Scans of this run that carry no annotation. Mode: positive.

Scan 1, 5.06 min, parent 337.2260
{"peaks": [[337.2274, 100], [254.1484, 72], [216.9504, 53], [238.1559, 45], [253.1718, 38], [84.0839, 35], [194.1240, 28], [279.0965, 27], [100.1132, 27], [320.2773, 24], [254.1918, 17], [238.1152, 16], [59.0630, 15], [316.9103, 14], [279.0815, 13], [152.0595, 13], [235.1505, 12], [196.1497, 11], [154.0982, 10], [295.2130, 9], [208.1518, 8], [193.1028, 7]]}

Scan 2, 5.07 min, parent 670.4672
{"peaks": [[653.4425, 100], [670.4583, 81], [519.3666, 60], [385.2957, 27], [501.3582, 16], [119.0847, 15], [239.2360, 15], [625.4120, 6], [571.3403, 5], [373.3481, 4]]}

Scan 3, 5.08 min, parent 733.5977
{"peaks": [[675.5438, 100], [184.0731, 29], [733.5955, 19]]}

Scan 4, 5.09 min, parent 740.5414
{"peaks": [[740.5331, 100], [697.5240, 24], [698.5391, 14], [639.4611, 8], [698.5141, 8], [514.4647, 8], [722.4952, 4], [653.4612, 4], [722.5377, 4], [638.4554, 4], [617.4241, 4], [680.5518, 3], [184.0722, 3], [681.4592, 3], [681.5661, 3], [680.4979, 3], [638.4300, 3], [88.1142, 2], [616.4097, 2], [723.4562, 2], [710.5225, 2], [682.5447, 2]]}

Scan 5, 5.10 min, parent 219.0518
{"peaks": [[98.9759, 100], [159.0312, 33], [203.1429, 5], [54.9900, 5], [158.9965, 4]]}

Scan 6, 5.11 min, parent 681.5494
{"peaks": [[681.5548, 100], [622.4786, 25], [498.4858, 15], [621.3113, 12], [468.4787, 2], [565.2560, 2], [509.1825, 2], [59.0622, 1], [492.4691, 1], [664.4614, 1]]}

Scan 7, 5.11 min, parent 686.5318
{"peaks": [[675.5450, 100], [686.5363, 78], [638.4596, 64], [184.0730, 49], [514.4706, 21], [514.4475, 11], [474.4680, 10], [587.3374, 10], [492.4852, 6], [492.4584, 5], [657.0040, 5]]}

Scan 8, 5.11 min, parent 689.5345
{"peaks": [[689.5389, 100], [681.5508, 62], [622.4733, 20], [638.4567, 14], [514.4673, 12], [184.0702, 10], [671.5312, 7], [474.4677, 5], [498.4982, 4], [591.4966, 4], [672.4160, 3], [498.4822, 3], [671.5726, 3]]}

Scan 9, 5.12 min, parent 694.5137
{"peaks": [[694.5206, 100], [579.5356, 52], [664.9838, 7], [492.4767, 6], [474.4659, 5], [654.4031, 4], [448.7845, 3]]}

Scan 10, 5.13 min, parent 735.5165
{"peaks": [[677.5536, 100], [735.5220, 37], [184.0728, 25], [697.5299, 19], [676.5562, 18], [617.1792, 13], [705.5076, 12], [185.0761, 10], [616.1833, 7], [514.4633, 5]]}

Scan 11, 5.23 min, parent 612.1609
{"peaks": [[281.0513, 100], [355.0719, 97], [612.1697, 87], [297.0841, 50], [223.0618, 26], [207.0306, 13], [595.1251, 13], [595.1468, 11], [371.1032, 10], [373.0837, 8], [299.0649, 7], [267.0014, 6], [487.0573, 5]]}

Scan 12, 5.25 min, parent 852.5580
{"peaks": [[852.5524, 100], [184.0734, 14], [575.5029, 11], [834.5950, 4], [835.5408, 1]]}

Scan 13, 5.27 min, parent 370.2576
{"peaks": [[370.2575, 100], [162.9457, 26], [361.2490, 24], [262.2570, 11], [325.2857, 4], [222.0195, 3], [100.1146, 3], [118.9216, 2], [86.0981, 2], [104.1140, 2], [135.9233, 1], [294.2140, 1], [272.2417, 1]]}

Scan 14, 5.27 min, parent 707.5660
{"peaks": [[707.5679, 100], [648.4946, 21], [524.5031, 10], [494.4900, 2], [500.4796, 1], [184.0730, 1]]}

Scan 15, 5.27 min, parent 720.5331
{"peaks": [[621.3467, 100], [720.5298, 16]]}

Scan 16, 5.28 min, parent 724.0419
{"peaks": [[664.4698, 100], [540.4767, 77], [665.4684, 55], [541.4794, 31], [724.0425, 26]]}

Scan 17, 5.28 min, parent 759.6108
{"peaks": [[701.5589, 100], [759.6011, 25], [184.0735, 25]]}

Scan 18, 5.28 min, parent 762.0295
{"peaks": [[762.0368, 100], [723.5442, 77], [703.5703, 45], [732.0212, 24], [664.4667, 16], [540.4810, 15], [184.0728, 13], [724.5420, 11], [701.5681, 9], [665.4686, 8], [541.4766, 8], [664.4871, 8], [741.4408, 8], [724.5665, 6], [731.5189, 6], [732.0491, 5], [702.5236, 4], [472.7803, 4], [444.2245, 3], [702.5704, 3], [701.5447, 3]]}

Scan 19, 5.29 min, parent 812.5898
{"peaks": [[754.5381, 100], [812.5902, 46], [184.0730, 14]]}

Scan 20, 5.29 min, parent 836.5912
{"peaks": [[778.5369, 100], [836.5900, 23], [184.0728, 11]]}

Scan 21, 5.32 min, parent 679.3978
{"peaks": [[679.3907, 100], [184.0732, 6], [59.0631, 6], [621.3542, 5], [185.0774, 2], [186.0772, 1]]}

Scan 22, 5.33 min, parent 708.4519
{"peaks": [[621.3458, 100], [88.1134, 46], [649.4964, 19], [525.5059, 7]]}

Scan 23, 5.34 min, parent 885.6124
{"peaks": [[885.6036, 100], [625.5196, 20], [786.4985, 19], [825.4970, 16], [800.5175, 14], [723.5494, 11], [827.5840, 8], [800.5416, 8], [854.4821, 8], [741.4451, 7], [825.5345, 6], [568.3380, 6], [854.9891, 5], [827.6221, 5], [761.4627, 3], [726.5159, 3], [339.2979, 3], [350.1677, 3], [617.4487, 2], [855.4783, 2], [827.6464, 2], [823.9987, 2]]}

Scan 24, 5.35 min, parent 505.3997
{"peaks": [[505.3997, 100], [59.0635, 42], [470.3689, 3], [123.1194, 2], [447.2813, 2], [445.3730, 2], [422.2020, 2], [100.1164, 2]]}

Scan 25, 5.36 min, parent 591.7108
{"peaks": [[591.7120, 100], [533.3496, 15], [100.1137, 12], [101.1132, 2], [573.4539, 1]]}

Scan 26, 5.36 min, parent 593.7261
{"peaks": [[593.7230, 100], [100.1150, 11], [165.0889, 3], [430.3818, 1], [459.3509, 1], [101.1085, 1], [83.0914, 1]]}

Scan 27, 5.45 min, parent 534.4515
{"peaks": [[88.1139, 100], [88.0768, 39], [439.1137, 19], [517.4196, 15], [397.0459, 15], [517.2308, 8], [397.0377, 8], [435.3803, 6], [143.1580, 6], [499.2390, 5], [447.3393, 5], [517.4421, 4]]}

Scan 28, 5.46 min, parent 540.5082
{"peaks": [[540.5031, 100], [59.0639, 13], [464.4503, 4], [100.1125, 4], [523.4333, 3], [327.2015, 2], [88.1161, 2], [453.3529, 1], [445.3645, 1], [505.3804, 1], [453.3829, 1], [452.3917, 1], [441.2576, 1], [85.0282, 1], [282.2800, 1]]}

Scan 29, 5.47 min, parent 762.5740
{"peaks": [[704.5230, 100], [762.5664, 81], [184.0735, 22]]}

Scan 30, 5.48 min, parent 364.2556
{"peaks": [[364.2581, 100], [355.2516, 25], [162.9472, 22], [355.2673, 13], [118.9169, 10], [281.1606, 8], [322.2123, 6], [136.9277, 5], [222.0181, 4], [250.2527, 3], [84.0792, 3], [281.1849, 3], [83.0599, 2], [304.1344, 1], [294.9280, 1], [281.1199, 1], [280.1434, 1], [222.1269, 1], [187.9934, 1]]}

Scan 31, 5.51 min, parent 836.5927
{"peaks": [[778.5371, 100], [836.5909, 38], [184.0737, 10]]}

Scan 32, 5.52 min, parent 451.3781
{"peaks": [[352.3589, 100], [451.3793, 83], [59.0649, 21], [409.3295, 16], [177.0923, 16], [364.2576, 10], [352.1756, 10], [352.2842, 10], [351.2413, 10], [307.2299, 9], [391.2504, 8], [367.1928, 8], [352.2458, 8], [84.0838, 7], [335.2562, 7], [181.0828, 7], [165.0872, 7], [275.1996, 7], [145.1070, 5], [141.1239, 5]]}

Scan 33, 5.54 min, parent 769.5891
{"peaks": [[769.5789, 100], [184.0741, 15], [710.4267, 5], [586.5112, 4], [710.5139, 3], [711.5386, 3], [652.4558, 2], [653.4620, 1], [710.4822, 1], [712.5350, 1], [162.9539, 1], [311.3074, 1], [124.9987, 1], [736.5264, 1]]}

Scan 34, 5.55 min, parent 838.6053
{"peaks": [[780.5517, 100], [184.0722, 14], [753.5231, 12]]}

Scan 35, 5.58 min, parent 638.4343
{"peaks": [[638.4316, 100], [621.3102, 45], [88.1129, 19], [509.1896, 9], [565.2496, 6], [551.3283, 2], [88.0772, 2], [453.1159, 2]]}

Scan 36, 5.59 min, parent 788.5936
{"peaks": [[730.5380, 100], [788.5911, 28], [184.0726, 14]]}

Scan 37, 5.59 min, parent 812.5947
{"peaks": [[754.5388, 100], [184.0730, 22], [752.5224, 10], [627.5385, 8]]}

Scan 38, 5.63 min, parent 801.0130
{"peaks": [[219.1748, 100], [784.5283, 24]]}

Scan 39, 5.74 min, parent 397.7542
{"peaks": [[319.1954, 100], [397.7524, 30], [293.1786, 29], [163.0144, 6]]}

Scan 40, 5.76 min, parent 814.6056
{"peaks": [[756.5540, 100], [814.6024, 21], [184.0735, 12]]}

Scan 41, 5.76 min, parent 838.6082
{"peaks": [[780.5540, 100], [838.6073, 19], [184.0735, 11]]}

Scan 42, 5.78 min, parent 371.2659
{"peaks": [[371.2670, 100], [362.2562, 41], [162.9473, 20], [264.2710, 18], [222.0216, 9], [241.1785, 4], [136.9324, 3], [118.9213, 3], [86.0951, 3], [262.2491, 3], [353.2568, 2], [184.0778, 2], [239.1389, 2], [124.9964, 2]]}

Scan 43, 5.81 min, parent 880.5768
{"peaks": [[603.5341, 100], [880.5873, 26], [863.5627, 20], [780.5519, 17], [781.5547, 13]]}

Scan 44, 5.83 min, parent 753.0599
{"peaks": [[725.5543, 100], [703.5710, 83], [184.0734, 36], [666.4823, 28], [753.0503, 24], [619.4717, 16], [743.4658, 12], [542.4883, 12]]}

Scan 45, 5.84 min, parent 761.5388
{"peaks": [[703.5747, 100], [761.5426, 58], [184.0735, 27]]}

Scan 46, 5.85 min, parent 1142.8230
{"peaks": [[1142.8247, 100], [725.5547, 84], [703.5751, 64], [802.5346, 43], [780.5582, 31], [666.4766, 14], [726.5546, 12], [184.0738, 10], [743.4652, 8], [778.5271, 5], [803.5344, 5], [779.5338, 4]]}

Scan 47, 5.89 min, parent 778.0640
{"peaks": [[756.5509, 100], [184.0732, 72], [719.4606, 47], [595.4708, 36], [757.5546, 19], [725.5609, 10], [726.5584, 9], [758.5765, 7], [727.5556, 7], [758.5516, 6], [667.4912, 6], [573.4858, 5], [185.0770, 4], [542.4934, 4]]}

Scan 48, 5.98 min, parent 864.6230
{"peaks": [[806.5687, 100], [864.6187, 29], [184.0736, 11]]}

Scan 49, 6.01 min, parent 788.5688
{"peaks": [[788.5631, 100], [730.5930, 41], [184.0725, 15], [603.5374, 7], [647.5009, 5], [729.5906, 3], [599.5073, 2], [729.4959, 2], [605.5170, 2]]}

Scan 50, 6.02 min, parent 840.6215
{"peaks": [[782.5689, 100], [840.6146, 30], [184.0733, 13]]}

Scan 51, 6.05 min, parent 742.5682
{"peaks": [[742.5646, 100], [184.0736, 18], [733.5568, 12], [601.5104, 11], [734.5566, 10], [732.5492, 9], [724.5712, 7], [562.5151, 3], [729.5906, 3], [185.0738, 3], [735.5596, 2], [544.5086, 2], [262.2548, 2], [696.4628, 2], [600.5042, 2], [735.5847, 1], [683.4616, 1], [692.4957, 1], [730.5842, 1], [627.5190, 1], [730.6107, 1], [729.5085, 1]]}

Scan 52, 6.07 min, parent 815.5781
{"peaks": [[806.5703, 100], [807.5734, 93], [184.0736, 20], [815.5725, 5]]}

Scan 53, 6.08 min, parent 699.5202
{"peaks": [[682.4749, 100], [119.0857, 14], [120.0887, 4]]}

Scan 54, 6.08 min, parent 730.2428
{"peaks": [[184.0731, 100], [185.0766, 13], [712.5820, 5]]}

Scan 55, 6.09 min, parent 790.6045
{"peaks": [[732.5489, 100], [184.0728, 43], [605.5472, 4]]}

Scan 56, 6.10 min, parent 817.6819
{"peaks": [[806.5676, 100], [184.0727, 22], [769.4731, 22], [645.4847, 17], [807.5751, 10], [809.5773, 5]]}

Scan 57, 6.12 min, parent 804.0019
{"peaks": [[184.0748, 100], [783.5632, 85], [782.5664, 70], [784.5778, 49], [185.0780, 26], [621.4886, 26], [745.4584, 18], [784.5541, 8], [783.6025, 8], [220.1715, 5]]}

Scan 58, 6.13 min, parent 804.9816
{"peaks": [[717.5875, 100], [184.0724, 100], [621.4863, 44], [745.4805, 42], [783.5778, 22], [786.5974, 21], [784.5554, 13], [785.5729, 11], [780.5575, 10], [745.4646, 9], [783.6069, 8], [186.0790, 7], [802.5342, 7], [785.6034, 7], [781.5853, 7], [782.5762, 6], [783.5433, 6], [645.4834, 5], [599.4935, 5], [784.5912, 5], [478.3439, 4], [146.9804, 4]]}

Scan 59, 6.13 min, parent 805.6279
{"peaks": [[805.6183, 100], [184.0734, 28], [746.4786, 6], [622.4922, 6], [782.5728, 6], [745.4777, 2], [769.4778, 2], [718.5895, 1], [621.4874, 1]]}

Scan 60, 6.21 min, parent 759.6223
{"peaks": [[184.0730, 100], [185.0753, 38], [757.1467, 18], [125.0003, 11], [184.9622, 6], [86.0981, 5], [184.8565, 5], [497.3432, 4]]}

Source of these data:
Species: Homo sapiens
Material: plasma
Method: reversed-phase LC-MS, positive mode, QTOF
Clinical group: healthy control
Treatment: rest
Dataset: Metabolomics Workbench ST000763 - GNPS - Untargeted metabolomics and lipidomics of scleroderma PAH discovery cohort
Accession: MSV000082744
